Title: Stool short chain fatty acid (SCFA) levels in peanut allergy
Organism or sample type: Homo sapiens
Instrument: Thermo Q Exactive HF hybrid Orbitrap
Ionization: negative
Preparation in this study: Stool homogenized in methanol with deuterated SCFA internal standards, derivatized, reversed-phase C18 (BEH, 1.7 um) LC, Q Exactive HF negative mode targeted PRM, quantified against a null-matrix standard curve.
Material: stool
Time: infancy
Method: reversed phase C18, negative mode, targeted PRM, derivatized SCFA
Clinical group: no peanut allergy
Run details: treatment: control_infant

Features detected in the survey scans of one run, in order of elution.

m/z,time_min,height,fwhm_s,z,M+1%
317.8925,5.85,7.4e3,16,-,-
155.8733,5.85,6.3e3,5,-,-
380.9233,5.85,6.2e3,7,-,-
284.9322,5.85,6.1e3,4,-,-
191.9314,5.85,1.3e4,60,-,-
182.9210,5.85,1.0e4,2,-,-
222.9615,5.85,9.8e3,4,-,-
159.8931,5.85,9.5e3,51,-,-
339.8850,5.85,9.3e3,58,-,-
187.9339,5.85,8.1e3,5,-,-
410.8130,5.85,5.7e3,3,-,-
272.9445,5.85,5.5e3,7,-,-
247.9239,5.85,2.6e4,68,-,-
489.8301,5.85,7.7e3,18,-,-
156.9150,5.85,7.3e3,30,-,-
456.8795,5.85,5.5e3,3,-,-
205.8394,5.86,1.3e4,15,-,-
214.9484,5.86,6.0e3,6,-,-
326.0998,5.86,5.9e3,2,-,-
403.8789,5.86,1.6e4,32,-,-
226.9275,5.86,1.3e4,13,-,-
294.0736,5.86,1.0e4,5,-,-
375.8440,5.86,1.0e4,43,-,-
210.9367,5.86,7.7e3,3,-,-
270.9488,5.86,6.1e3,10,-,-
177.9516,5.86,5.8e3,8,-,-
193.9318,5.86,5.6e3,7,-,-
369.8612,5.87,1.3e4,63,-,-
384.8630,5.87,5.7e3,4,-,-
392.8469,5.87,5.2e3,4,-,-
370.8872,5.87,1.6e4,65,-,-
154.9274,5.87,8.8e3,7,-,-
241.8921,5.87,8.1e3,46,-,-
182.8995,5.87,8.0e3,64,-,-
276.9800,5.87,6.6e3,3,-,-
295.9056,5.87,6.3e3,3,-,-
158.0144,5.87,6.0e3,56,-,-
324.9430,5.87,5.5e3,4,-,-
351.1216,5.87,5.4e3,2,-,-
231.9555,5.87,5.3e3,3,-,-
